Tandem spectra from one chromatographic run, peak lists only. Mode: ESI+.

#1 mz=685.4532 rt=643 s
Mass:
150.1316, 158.9617, 213.0856, 216.9260, 226.9495, 284.9212, 305.1105, 336.9222, 411.1477, 430.9185, 599.5415, 682.4902, 682.5407, 683.5150
Relative:
77, 95, 52, 72, 72, 61, 60, 100, 58, 83, 55, 65, 90, 78

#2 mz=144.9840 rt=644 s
Mass:
103.9809, 104.9829, 105.9776, 121.9939, 122.9933, 123.9963, 131.9938, 132.1027, 132.9986, 134.0036
Relative:
58, 12, 19, 100, 12, 35, 24, 14, 18, 12

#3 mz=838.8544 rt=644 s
Mass:
159.0051, 227.0038, 295.0082, 363.0140, 364.0144, 431.0171, 433.0297, 494.6859, 499.0268, 500.0372, 537.4942, 567.0229, 703.0455, 836.8080
Relative:
12, 66, 25, 56, 10, 100, 8, 12, 32, 8, 10, 14, 18, 8

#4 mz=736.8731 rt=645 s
Mass:
150.1562, 159.0014, 161.1706, 227.0055, 271.0430, 295.0095, 363.0137, 367.2977, 431.0145, 494.6866, 499.0190, 501.0145, 635.0356, 734.7830
Relative:
18, 61, 18, 100, 31, 25, 33, 18, 47, 27, 38, 18, 36, 20

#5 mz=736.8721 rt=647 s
Mass:
203.0459, 226.9741, 227.0096, 227.9793, 319.1945, 345.2291, 362.9716, 447.9793, 498.9632, 503.3776, 532.2153, 566.9431, 665.5112, 733.6417
Relative:
22, 100, 25, 26, 25, 18, 41, 29, 32, 23, 19, 29, 18, 19

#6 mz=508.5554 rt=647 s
Mass:
142.9507, 200.9687, 225.1034, 226.9782, 235.1174, 243.8677, 337.6750, 356.2358, 367.9420, 393.3418, 437.2700, 443.3926, 471.4586, 505.3712
Relative:
37, 100, 42, 66, 38, 42, 45, 48, 53, 50, 42, 40, 41, 49

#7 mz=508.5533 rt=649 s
Mass:
121.0945, 123.0404, 156.0932, 158.9640, 177.1693, 256.2592, 265.2704, 279.2054, 335.2692, 355.1425, 371.1490, 379.8038, 469.3349, 506.5554
Relative:
71, 77, 93, 100, 74, 90, 96, 91, 81, 74, 75, 81, 71, 85

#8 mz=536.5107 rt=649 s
Mass:
119.0870, 129.9847, 133.1060, 180.1780, 198.1399, 225.1721, 250.2514, 262.2508, 263.2527, 265.9624, 280.2591, 281.2695, 293.2325, 332.2913
Relative:
18, 28, 20, 18, 19, 19, 26, 100, 28, 34, 41, 19, 20, 19

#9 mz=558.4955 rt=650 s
Mass:
121.1016, 164.1394, 200.9569, 216.9253, 217.9244, 226.9505, 278.2499, 281.1623, 283.9323, 329.2669, 411.1455, 489.3625, 489.7720, 558.4891
Relative:
12, 10, 8, 11, 9, 13, 9, 10, 9, 10, 11, 9, 10, 100

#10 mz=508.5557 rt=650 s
Mass:
117.9101, 159.0393, 167.0101, 177.1595, 257.2682, 270.3117, 297.1446, 338.1815, 378.9102, 433.2631, 453.1808, 488.4823, 506.5734, 507.0462
Relative:
64, 63, 73, 65, 84, 79, 87, 64, 64, 73, 85, 77, 100, 71

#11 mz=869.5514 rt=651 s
Mass:
174.9445, 226.9472, 362.9298, 430.9180, 430.9557, 462.3710, 801.5543, 802.5580, 802.6755, 803.5490, 823.5376, 825.5325, 867.5523, 867.6675
Relative:
8, 14, 9, 8, 6, 6, 100, 45, 7, 20, 18, 8, 6, 8

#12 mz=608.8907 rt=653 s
Mass:
100.1158, 129.9881, 132.9854, 158.9674, 179.0246, 200.9507, 221.9661, 226.9506, 266.9768, 270.9689, 294.9403, 336.9237, 551.2958, 563.6021
Relative:
13, 15, 12, 16, 12, 100, 14, 19, 13, 15, 13, 26, 13, 14

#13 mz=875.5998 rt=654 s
Mass:
129.9992, 226.9702, 294.9566, 362.9480, 368.4240, 401.9712, 430.9585, 603.3818, 634.9403, 804.6422, 871.5533, 873.5398, 873.6268, 873.7749
Relative:
32, 100, 50, 35, 29, 43, 55, 72, 31, 27, 30, 27, 29, 33

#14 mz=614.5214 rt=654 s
Mass:
94.0833, 136.1232, 154.1425, 158.9750, 200.9613, 203.1996, 209.1493, 226.9652, 274.2119, 283.9737, 346.2702, 395.2193, 547.5237, 611.3818
Relative:
54, 90, 55, 99, 55, 46, 75, 100, 47, 55, 46, 49, 93, 56

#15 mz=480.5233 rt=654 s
Mass:
129.9916, 140.9675, 151.1573, 195.0998, 217.1162, 242.2941, 254.2985, 255.0957, 256.2805, 270.3400, 277.9886, 344.1550, 345.2562, 366.2345
Relative:
45, 51, 50, 52, 48, 51, 56, 44, 100, 75, 63, 55, 51, 50

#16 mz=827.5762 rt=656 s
Mass:
158.9949, 226.9999, 363.0072, 420.9785, 421.9965, 473.0036, 491.0023, 499.0089, 541.0186, 556.9894, 631.4194, 689.5563, 697.7919, 759.5114
Relative:
22, 100, 28, 42, 21, 27, 25, 25, 26, 21, 19, 20, 20, 19

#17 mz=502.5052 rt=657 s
Mass:
107.1189, 145.1143, 159.0203, 160.0254, 161.0734, 162.9991, 175.1780, 227.0305, 228.0356, 231.0064, 251.2185, 301.3285, 384.3585, 500.5348
Relative:
46, 68, 70, 59, 49, 55, 60, 100, 56, 48, 45, 60, 48, 75

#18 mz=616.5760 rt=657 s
Mass:
136.1610, 159.0215, 193.1665, 227.0356, 244.0162, 266.0645, 288.9904, 335.3037, 335.3839, 392.4594, 400.4337, 435.0529, 613.5654, 614.7351
Relative:
77, 36, 36, 39, 32, 33, 35, 37, 34, 32, 43, 37, 35, 100

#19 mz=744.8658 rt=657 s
Mass:
227.0307, 266.0533, 337.0386, 359.1353, 402.0827, 405.0649, 470.0936, 472.1100, 473.0728, 474.0800, 475.0932, 538.1037, 541.0886, 741.8450
Relative:
37, 17, 27, 21, 21, 56, 35, 32, 100, 19, 17, 27, 24, 23

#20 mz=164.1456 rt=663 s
Mass:
106.0835, 117.0756, 120.1023, 121.1101, 132.1040, 133.0878, 134.1179, 135.1264, 136.0918, 136.1248, 146.1194, 147.1124, 148.1339, 149.1457
Relative:
16, 14, 43, 14, 13, 13, 80, 100, 13, 12, 13, 12, 37, 34

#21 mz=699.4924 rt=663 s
Mass:
158.1412, 158.9896, 226.9895, 227.9916, 249.1968, 294.9874, 303.0323, 322.2167, 332.2946, 362.9873, 430.9827, 613.5445, 614.5573, 664.6697
Relative:
5, 15, 100, 7, 5, 14, 5, 5, 5, 41, 8, 9, 8, 5

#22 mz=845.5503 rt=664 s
Mass:
90.9743, 158.9675, 226.9483, 265.9622, 362.9218, 368.8664, 410.8467, 430.8990, 556.8582, 777.5417, 778.5475, 779.5488, 784.7640, 799.5353
Relative:
17, 14, 71, 36, 36, 23, 16, 18, 16, 100, 30, 36, 15, 22

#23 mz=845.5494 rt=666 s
Mass:
158.9732, 226.9473, 228.9536, 243.9441, 268.9521, 403.2677, 430.9102, 447.9062, 498.8996, 650.8604, 666.9518, 777.5445, 778.5464, 843.5043
Relative:
24, 44, 13, 13, 13, 13, 17, 15, 14, 15, 14, 100, 42, 13

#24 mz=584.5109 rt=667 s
Mass:
107.9841, 119.1046, 123.1371, 133.1225, 158.9881, 159.1430, 175.1794, 175.9838, 226.9883, 229.1898, 242.9628, 266.0116, 326.3105, 514.4744
Relative:
31, 36, 29, 29, 63, 33, 32, 46, 100, 30, 46, 40, 29, 31

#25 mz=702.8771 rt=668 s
Mass:
159.0151, 197.1418, 227.0273, 228.0319, 295.0365, 298.1177, 299.0154, 363.0497, 364.0480, 431.0588, 474.5518, 567.0795, 699.7092, 700.7203
Relative:
16, 2, 100, 6, 12, 2, 3, 27, 2, 8, 3, 4, 3, 6

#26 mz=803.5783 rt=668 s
Mass:
136.1567, 159.0182, 227.0277, 231.7517, 363.0488, 431.0616, 432.0684, 499.0721, 567.0820, 611.0856, 737.7615, 737.8040, 738.7758, 801.9042
Relative:
16, 48, 100, 18, 52, 47, 15, 16, 25, 17, 23, 16, 15, 19

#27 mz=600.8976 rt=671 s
Mass:
155.0834, 158.9757, 185.1454, 226.9682, 319.2047, 319.2245, 362.9540, 379.9331, 395.9261, 430.9497, 498.9374, 530.3714, 560.5452, 566.9403
Relative:
16, 38, 16, 100, 22, 22, 42, 13, 14, 59, 17, 13, 14, 26

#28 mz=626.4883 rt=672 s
Mass:
158.9875, 216.9590, 218.9591, 226.9857, 231.1056, 300.3466, 341.2302, 342.2290, 359.2437, 360.2511, 361.2539, 362.9909, 623.4903, 623.6452
Relative:
23, 25, 23, 46, 12, 13, 83, 30, 100, 21, 13, 13, 14, 20

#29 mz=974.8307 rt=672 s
Mass:
226.9874, 313.2133, 362.9878, 430.9864, 431.9889, 498.9876, 499.9961, 566.9928, 568.0012, 634.9825, 635.9915, 702.9830, 837.6960, 838.9838
Relative:
63, 13, 39, 100, 15, 37, 16, 60, 21, 58, 17, 41, 15, 17

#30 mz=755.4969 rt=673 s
Mass:
226.9879, 294.9828, 353.1595, 363.2967, 431.9873, 470.0322, 472.9860, 606.0180, 687.6124, 688.6169, 689.5558, 689.6014, 689.6359, 752.7644
Relative:
71, 18, 15, 15, 19, 16, 19, 25, 100, 51, 18, 16, 24, 15

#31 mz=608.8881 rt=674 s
Mass:
159.0129, 187.0459, 190.2034, 201.0197, 224.2118, 227.0268, 227.0522, 266.0500, 269.0350, 269.0685, 363.0441, 380.0442, 557.0309, 605.7845
Relative:
18, 14, 14, 100, 13, 30, 14, 20, 13, 13, 20, 13, 14, 14

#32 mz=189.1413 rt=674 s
Mass:
120.1199, 134.1415, 135.1473, 146.1399, 149.1712, 150.1763, 158.1436, 159.1439, 161.1718, 173.1667, 174.1763, 175.1803, 176.1723, 177.0347
Relative:
13, 100, 27, 10, 36, 14, 10, 12, 12, 10, 12, 4, 10, 8

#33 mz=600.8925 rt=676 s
Mass:
155.1251, 159.0165, 160.0220, 223.1720, 227.0273, 241.2067, 287.2851, 295.0352, 363.0451, 431.0624, 560.6952, 567.0707, 598.7031, 598.8070
Relative:
13, 20, 14, 13, 100, 13, 14, 22, 33, 20, 15, 13, 24, 12

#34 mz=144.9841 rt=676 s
Mass:
90.9648, 91.0882, 103.9930, 104.9958, 105.9892, 122.0074, 123.0150, 123.9196, 124.0076, 131.1046, 131.1104, 132.0068, 132.1140, 134.0089
Relative:
11, 11, 39, 12, 10, 100, 13, 8, 31, 12, 11, 35, 10, 8

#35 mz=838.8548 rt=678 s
Mass:
159.0210, 218.9945, 227.0285, 295.0377, 363.0502, 364.0623, 364.0703, 431.0620, 432.0606, 499.0714, 500.0874, 560.6919, 567.0829, 635.0859
Relative:
10, 6, 66, 16, 68, 10, 6, 100, 11, 21, 6, 7, 20, 7

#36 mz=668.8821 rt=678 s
Mass:
159.0181, 227.0278, 295.0446, 347.3315, 363.0539, 431.0637, 499.0796, 535.6180, 567.0831, 634.8716, 635.1031, 665.7615, 666.8048, 668.8774
Relative:
36, 100, 26, 19, 42, 39, 47, 20, 40, 17, 20, 30, 39, 19

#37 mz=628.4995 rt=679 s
Mass:
123.1598, 150.1817, 159.0171, 209.2232, 227.0257, 331.3564, 353.0100, 360.3198, 435.0554, 558.8760, 560.6943, 561.7104, 562.6989, 612.7783
Relative:
6, 6, 7, 5, 24, 5, 7, 6, 6, 7, 100, 40, 16, 6

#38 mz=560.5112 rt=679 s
Mass:
133.1426, 142.9924, 159.0129, 217.0034, 218.9995, 227.0271, 229.0265, 314.3205, 337.0234, 394.4299, 431.0678, 484.2535, 491.4506, 558.6796
Relative:
58, 53, 97, 43, 47, 100, 48, 43, 50, 40, 49, 40, 47, 51

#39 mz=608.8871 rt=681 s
Mass:
123.1612, 124.1628, 159.0172, 193.1867, 201.0194, 227.0278, 266.0520, 269.0288, 270.0811, 271.2109, 311.3598, 402.0848, 421.2677, 606.6852
Relative:
14, 15, 45, 27, 100, 60, 38, 20, 13, 14, 13, 15, 16, 19

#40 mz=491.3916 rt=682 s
Mass:
150.1578, 158.9910, 164.1724, 197.1448, 208.9764, 209.9820, 216.9696, 230.9648, 333.3553, 391.2310, 433.2124, 488.4598, 489.3444, 489.4333
Relative:
54, 45, 52, 52, 52, 56, 46, 100, 51, 63, 49, 53, 47, 48

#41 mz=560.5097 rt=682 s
Mass:
171.1380, 200.9807, 226.9897, 236.2091, 241.2494, 319.2372, 459.4272, 491.4687, 491.5439, 492.4703, 493.4819, 495.3595, 512.3226, 521.4724
Relative:
11, 10, 25, 10, 12, 11, 12, 100, 11, 31, 19, 10, 13, 12

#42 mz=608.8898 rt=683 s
Mass:
130.0115, 135.0236, 145.1228, 150.1553, 158.9910, 200.9859, 203.0231, 226.9886, 266.0062, 313.3259, 334.0097, 362.9969, 425.2211, 566.5370
Relative:
17, 13, 14, 19, 31, 100, 14, 17, 23, 15, 13, 14, 13, 14

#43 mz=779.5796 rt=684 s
Mass:
150.1578, 189.1757, 189.1976, 226.9883, 227.9919, 274.0963, 364.9828, 431.9995, 491.4865, 508.4510, 645.6227, 695.6105, 711.6815, 777.8121
Relative:
67, 65, 72, 100, 74, 64, 55, 56, 56, 54, 58, 60, 55, 56

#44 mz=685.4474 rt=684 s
Mass:
150.1505, 158.9861, 200.9855, 217.1397, 226.9915, 243.2631, 249.2914, 366.0598, 434.9832, 479.2047, 491.4655, 597.0219, 617.4369, 625.6266
Relative:
77, 67, 86, 79, 100, 61, 71, 65, 68, 67, 61, 56, 66, 64

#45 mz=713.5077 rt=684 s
Mass:
136.1360, 158.9885, 200.9864, 226.9915, 308.0285, 327.2816, 465.4408, 491.4435, 576.5941, 608.9766, 643.6277, 644.6520, 648.6657, 711.5324
Relative:
74, 100, 48, 91, 50, 62, 48, 50, 45, 46, 65, 65, 50, 65

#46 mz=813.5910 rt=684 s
Mass:
118.9894, 135.1231, 150.1537, 151.1548, 226.9874, 269.0092, 336.9850, 353.2229, 362.9983, 402.0085, 404.9774, 431.0014, 505.6722, 515.3612
Relative:
20, 16, 100, 17, 46, 16, 25, 14, 17, 14, 22, 21, 14, 16

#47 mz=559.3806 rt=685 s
Mass:
159.0194, 227.0275, 270.2323, 281.1051, 287.2153, 357.2783, 370.2135, 379.1369, 491.5510, 492.5522, 493.5659, 494.5548, 514.4180, 518.5482
Relative:
9, 17, 5, 5, 5, 7, 6, 5, 100, 17, 6, 5, 5, 6

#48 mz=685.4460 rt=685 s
Mass:
150.1792, 151.1830, 159.0136, 219.0027, 227.0271, 341.3650, 491.5625, 605.7114, 617.5507, 618.7335, 621.6185, 621.7624, 662.1600, 670.8189
Relative:
45, 50, 44, 41, 100, 41, 37, 40, 39, 65, 39, 47, 49, 40

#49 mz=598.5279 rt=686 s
Mass:
131.1316, 133.1474, 135.0490, 159.0162, 163.2047, 201.0190, 222.2190, 227.0260, 252.2752, 265.2778, 273.2079, 295.0433, 363.0522, 431.0575
Relative:
16, 18, 16, 24, 15, 16, 18, 100, 15, 15, 19, 19, 23, 22

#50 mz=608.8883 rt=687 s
Mass:
150.1786, 159.0233, 201.0197, 227.0281, 266.0527, 267.0574, 337.0457, 339.0798, 405.0591, 405.4651, 431.0272, 431.0597, 433.0504, 606.7406
Relative:
18, 21, 100, 59, 27, 30, 58, 22, 45, 18, 21, 27, 18, 20

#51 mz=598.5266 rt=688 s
Mass:
107.1207, 137.1416, 159.0148, 187.2068, 201.0167, 209.0098, 212.2250, 227.0283, 245.1219, 295.0357, 329.3666, 353.2094, 363.0492, 417.4823
Relative:
13, 11, 29, 13, 11, 11, 13, 100, 13, 34, 13, 12, 16, 12

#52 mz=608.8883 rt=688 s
Mass:
130.0310, 159.0160, 198.0441, 198.2034, 201.0192, 227.0265, 230.1465, 235.0706, 337.0466, 339.2613, 376.0545, 469.3475, 473.0591, 606.6609
Relative:
33, 35, 18, 18, 100, 67, 17, 17, 18, 20, 17, 18, 17, 17

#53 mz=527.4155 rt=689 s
Mass:
165.1842, 190.9895, 227.0285, 231.1106, 249.1271, 252.1397, 327.3343, 345.2673, 389.2990, 391.2993, 392.3073, 451.5367, 525.4631, 525.8034
Relative:
62, 62, 92, 75, 59, 68, 57, 56, 61, 100, 83, 57, 79, 61

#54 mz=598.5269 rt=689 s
Mass:
91.0102, 123.1598, 141.0076, 159.0196, 201.0222, 227.0264, 230.9987, 243.0084, 249.0674, 281.3188, 363.0536, 393.3188, 431.0800, 596.8215
Relative:
20, 13, 11, 62, 25, 100, 12, 13, 11, 12, 16, 13, 13, 23

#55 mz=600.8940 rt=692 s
Mass:
91.0134, 123.9872, 159.0160, 227.0267, 228.0309, 266.0454, 301.3225, 341.0171, 363.0483, 395.2275, 431.0592, 467.3322, 499.0720, 567.0812
Relative:
10, 9, 27, 100, 13, 11, 10, 10, 58, 10, 71, 10, 11, 11

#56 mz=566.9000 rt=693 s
Mass:
117.1066, 147.1281, 148.1705, 150.1713, 159.0170, 160.0189, 161.1514, 177.1882, 226.7792, 227.0282, 228.0305, 295.0347, 363.0523, 565.2964
Relative:
2, 3, 3, 3, 48, 4, 2, 2, 3, 100, 11, 4, 4, 2

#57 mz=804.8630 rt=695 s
Mass:
201.1710, 227.0266, 295.0545, 363.0539, 395.3812, 431.0662, 461.1986, 499.0686, 567.0869, 635.0870, 636.0890, 639.3374, 703.1192, 802.8870
Relative:
23, 100, 25, 69, 21, 32, 22, 26, 23, 21, 22, 22, 36, 28

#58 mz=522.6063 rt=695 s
Mass:
123.1607, 227.0279, 231.1200, 252.9625, 313.9763, 335.2915, 387.2775, 406.3046, 455.3097, 459.4604, 491.4928, 514.7034, 520.7181, 520.7578
Relative:
27, 26, 21, 28, 24, 25, 26, 24, 24, 24, 24, 21, 30, 100

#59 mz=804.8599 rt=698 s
Mass:
227.0279, 295.0428, 363.0471, 431.0643, 499.0744, 501.0838, 531.0519, 567.0845, 575.7239, 703.1176, 707.1073, 734.2950, 802.8263, 802.9228
Relative:
100, 23, 29, 62, 33, 16, 19, 40, 17, 17, 15, 16, 16, 15

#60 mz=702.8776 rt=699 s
Mass:
159.0178, 227.0274, 228.0281, 229.0346, 295.0371, 296.1278, 297.2867, 363.0481, 364.0569, 431.0599, 432.0680, 499.0745, 567.0814, 567.1382
Relative:
10, 100, 3, 3, 15, 2, 2, 34, 4, 16, 2, 5, 3, 2

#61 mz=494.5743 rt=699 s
Mass:
91.0099, 159.0181, 160.0186, 179.1275, 210.9473, 216.9948, 227.0280, 244.0284, 360.3102, 409.2491, 429.3134, 455.4776, 466.5641, 492.7314
Relative:
46, 100, 45, 44, 42, 30, 73, 44, 31, 50, 55, 62, 37, 51

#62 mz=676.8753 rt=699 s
Mass:
171.1723, 201.0201, 227.0267, 266.0521, 337.0445, 338.0454, 371.1975, 402.0645, 405.0530, 406.0701, 431.0545, 448.0526, 470.0739, 473.0641
Relative:
25, 17, 25, 36, 100, 19, 18, 23, 68, 17, 27, 19, 39, 31

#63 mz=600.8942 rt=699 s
Mass:
159.0161, 201.0149, 216.9889, 227.0260, 268.3110, 290.3197, 295.0374, 363.0458, 431.0598, 432.0563, 463.3042, 465.3395, 499.0741, 567.0822
Relative:
28, 12, 13, 100, 12, 12, 29, 66, 38, 14, 12, 13, 29, 17

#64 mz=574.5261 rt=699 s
Mass:
135.0443, 159.0159, 198.0457, 201.0149, 227.0220, 239.1185, 244.0253, 266.0529, 301.3132, 303.0876, 371.2929, 422.3387, 466.4738, 535.6196
Relative:
49, 100, 51, 53, 71, 47, 48, 83, 43, 55, 46, 48, 48, 47

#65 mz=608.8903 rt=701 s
Mass:
159.0175, 165.1433, 198.0399, 201.0207, 227.0301, 244.0228, 253.2630, 266.0564, 269.0655, 357.2120, 447.0768, 448.0516, 493.0201, 505.4821
Relative:
41, 16, 36, 100, 38, 20, 15, 61, 18, 17, 16, 17, 17, 17

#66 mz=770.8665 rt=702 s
Mass:
159.0187, 203.2033, 227.0292, 295.0378, 296.0481, 363.0540, 364.0510, 365.0508, 431.0622, 432.0775, 461.0961, 499.0735, 500.0719, 703.1194
Relative:
11, 5, 100, 24, 6, 46, 7, 11, 34, 6, 4, 6, 5, 5

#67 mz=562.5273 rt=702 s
Mass:
91.0066, 107.1215, 135.1606, 159.0157, 219.0061, 227.0296, 259.2155, 281.3460, 295.0301, 427.4079, 431.0648, 516.4528, 560.7219, 560.8065
Relative:
31, 28, 37, 66, 27, 100, 27, 29, 36, 39, 31, 33, 30, 39

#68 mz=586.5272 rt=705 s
Mass:
105.1061, 107.1175, 110.1485, 134.1536, 159.0157, 201.0150, 212.2293, 227.0291, 231.0084, 244.0287, 303.2938, 315.1382, 337.0458, 380.0533
Relative:
30, 29, 27, 27, 57, 33, 31, 100, 28, 56, 34, 26, 34, 33

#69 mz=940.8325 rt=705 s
Mass:
150.1817, 159.0157, 227.0271, 268.0615, 295.0464, 363.0580, 431.0669, 499.0863, 632.7569, 667.0679, 809.5595, 871.0176, 900.1425, 938.0311
Relative:
12, 11, 100, 11, 10, 18, 23, 28, 11, 12, 12, 12, 10, 13

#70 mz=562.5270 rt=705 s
Mass:
159.0193, 159.0416, 175.1599, 227.0285, 266.0512, 269.0532, 296.0371, 307.2970, 364.0474, 365.4084, 373.0543, 488.6688, 524.4228, 559.7106
Relative:
33, 20, 18, 100, 20, 18, 18, 18, 17, 18, 18, 32, 21, 43

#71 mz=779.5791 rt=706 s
Mass:
108.0052, 150.1768, 157.1520, 159.0181, 227.0287, 266.0558, 363.0511, 437.3545, 497.4754, 523.4954, 584.0755, 715.7792, 768.7378, 777.8570
Relative:
26, 24, 26, 52, 100, 24, 60, 29, 36, 59, 37, 33, 26, 45

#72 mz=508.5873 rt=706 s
Mass:
128.9961, 130.0290, 143.0028, 159.0215, 176.1783, 201.0161, 209.1484, 227.0261, 235.0833, 240.0412, 302.3239, 371.2878, 407.0317, 482.4710
Relative:
83, 71, 97, 65, 82, 54, 71, 100, 71, 51, 72, 49, 93, 54

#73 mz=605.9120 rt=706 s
Mass:
130.0351, 159.0155, 192.2052, 194.1944, 198.0380, 201.0191, 227.0286, 266.0539, 268.0518, 310.1054, 337.0475, 379.0412, 566.6343, 603.5842
Relative:
30, 42, 19, 18, 20, 21, 100, 62, 18, 20, 55, 19, 19, 21

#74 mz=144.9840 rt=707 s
Mass:
103.0914, 103.9903, 104.1369, 104.9940, 105.9917, 122.0085, 123.0149, 124.0052, 132.0046, 132.0340, 132.1117, 134.0053
Relative:
9, 48, 4, 10, 11, 53, 8, 32, 100, 5, 8, 17

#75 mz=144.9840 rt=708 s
Mass:
103.9916, 105.9898, 122.0072, 122.0848, 124.0058, 124.1055, 132.0090, 134.0055
Relative:
100, 24, 51, 5, 39, 9, 19, 19

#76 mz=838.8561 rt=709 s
Mass:
159.0165, 226.9534, 227.0282, 228.0403, 295.0354, 363.0503, 364.0605, 431.0616, 432.0737, 499.0711, 531.1434, 567.0840, 635.0901, 703.1204
Relative:
19, 7, 71, 8, 10, 94, 8, 100, 6, 38, 8, 23, 9, 8

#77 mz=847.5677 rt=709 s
Mass:
159.0204, 174.9934, 227.0310, 228.0282, 312.0248, 337.0399, 371.2828, 405.0490, 499.0759, 750.1401, 779.8353, 780.8417, 781.8438, 801.8343
Relative:
10, 7, 19, 7, 7, 7, 7, 8, 7, 8, 100, 44, 21, 10

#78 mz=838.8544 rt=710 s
Mass:
159.0188, 227.0280, 295.0451, 363.0515, 364.0588, 431.0621, 431.1130, 432.0569, 433.0614, 499.0773, 501.0812, 567.0889, 635.1034, 703.1039
Relative:
10, 99, 39, 92, 13, 100, 12, 12, 17, 36, 11, 19, 17, 10

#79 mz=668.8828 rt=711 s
Mass:
159.0170, 177.1091, 227.0267, 228.0345, 266.0582, 292.3185, 363.0471, 387.3595, 431.0613, 432.0496, 499.0771, 567.0911, 626.5471, 627.7783
Relative:
46, 11, 100, 17, 9, 9, 51, 9, 41, 10, 17, 12, 10, 10

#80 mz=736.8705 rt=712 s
Mass:
159.0166, 227.0267, 269.0481, 295.0356, 363.0497, 431.0590, 499.0713, 567.0861, 635.1127, 639.7266, 666.7975, 669.7859, 703.0952, 703.1364
Relative:
17, 100, 16, 46, 47, 67, 34, 28, 24, 16, 20, 28, 22, 27

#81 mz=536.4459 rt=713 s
Mass:
109.1376, 119.1256, 121.1404, 130.0319, 133.1447, 145.1503, 159.1678, 171.1717, 175.2061, 177.2225, 197.1971, 211.2207, 227.0234, 241.2754
Relative:
58, 100, 80, 65, 63, 74, 69, 94, 57, 67, 66, 84, 62, 56

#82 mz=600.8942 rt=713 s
Mass:
91.0116, 123.1266, 138.1776, 159.0176, 201.0115, 221.1956, 227.0260, 243.2509, 269.3187, 295.0312, 363.0511, 366.3571, 431.0597, 567.0877
Relative:
12, 16, 14, 39, 20, 14, 100, 11, 15, 17, 42, 12, 85, 16

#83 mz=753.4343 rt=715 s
Mass:
227.0297, 431.0775, 499.0590, 548.5732, 600.0847, 650.0648, 685.6723, 686.6818, 709.6260, 710.6281, 711.6314, 712.6310, 713.6382, 751.8186
Relative:
47, 12, 15, 9, 10, 11, 100, 45, 21, 21, 28, 12, 9, 12

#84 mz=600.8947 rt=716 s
Mass:
127.1543, 159.0226, 227.0296, 233.2055, 295.0426, 327.0280, 329.0037, 363.0553, 395.3566, 431.0659, 432.0839, 470.1971, 499.0859, 567.0874
Relative:
11, 21, 100, 14, 22, 11, 13, 31, 12, 52, 15, 11, 12, 23

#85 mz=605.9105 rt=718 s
Mass:
121.0240, 159.0158, 182.8711, 199.0246, 201.0217, 227.0306, 243.0161, 244.0225, 266.0538, 267.0473, 380.0449, 438.3286, 541.0770, 548.0027
Relative:
13, 27, 14, 17, 100, 55, 18, 17, 47, 13, 13, 15, 13, 14

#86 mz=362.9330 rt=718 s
Mass:
91.0078, 92.0118, 159.0186, 215.1083, 227.0288, 229.2202, 232.1275, 361.4079
Relative:
22, 7, 100, 12, 20, 8, 12, 7

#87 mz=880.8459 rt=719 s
Mass:
159.0152, 201.0177, 217.1789, 218.1829, 227.0272, 334.0602, 363.0496, 402.0717, 431.0659, 470.0749, 473.0623, 567.0894, 606.1058, 877.8577
Relative:
28, 28, 100, 48, 76, 36, 29, 30, 50, 20, 41, 26, 27, 32

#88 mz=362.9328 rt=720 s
Mass:
91.0077, 98.9480, 159.0173, 159.0433, 160.0339, 184.9608, 216.1279, 227.0226, 228.0279, 229.0540, 230.1398, 249.2585, 306.7375, 306.9606
Relative:
23, 6, 100, 7, 6, 13, 10, 21, 5, 5, 8, 9, 11, 6

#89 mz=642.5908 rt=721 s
Mass:
128.9977, 159.0190, 198.0347, 217.0097, 227.0213, 240.0369, 301.3334, 313.0025, 327.3376, 335.0717, 376.0689, 431.0827, 622.8360, 624.8674
Relative:
48, 44, 47, 51, 100, 46, 48, 44, 52, 52, 43, 65, 48, 44

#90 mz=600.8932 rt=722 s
Mass:
111.1193, 159.0191, 177.2237, 227.0278, 295.0371, 296.0525, 326.1212, 363.0478, 365.0601, 431.0634, 445.4903, 463.0537, 463.3064, 499.0739
Relative:
14, 32, 12, 100, 19, 12, 12, 44, 16, 43, 13, 12, 19, 21

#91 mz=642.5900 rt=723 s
Mass:
159.0063, 227.0106, 228.0138, 240.0282, 266.0268, 300.3627, 311.0137, 363.0183, 379.0006, 622.7819, 623.7865, 639.6526, 640.6687, 640.7429
Relative:
48, 100, 36, 38, 42, 48, 36, 52, 42, 47, 48, 43, 68, 35

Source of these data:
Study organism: Scleractinia
Acquired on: maXis
Study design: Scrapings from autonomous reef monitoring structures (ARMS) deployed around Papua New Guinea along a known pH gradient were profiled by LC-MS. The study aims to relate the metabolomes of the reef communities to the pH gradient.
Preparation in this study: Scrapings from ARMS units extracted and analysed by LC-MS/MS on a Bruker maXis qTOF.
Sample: setting: coral reef with pH gradient, Papua New Guinea; material: ARMS unit scrapings; method: maXis qTOF LC-MS
Title: Papua New Guinea pH gradient ARMS
Tags: marine, coral, ARMS
MassIVE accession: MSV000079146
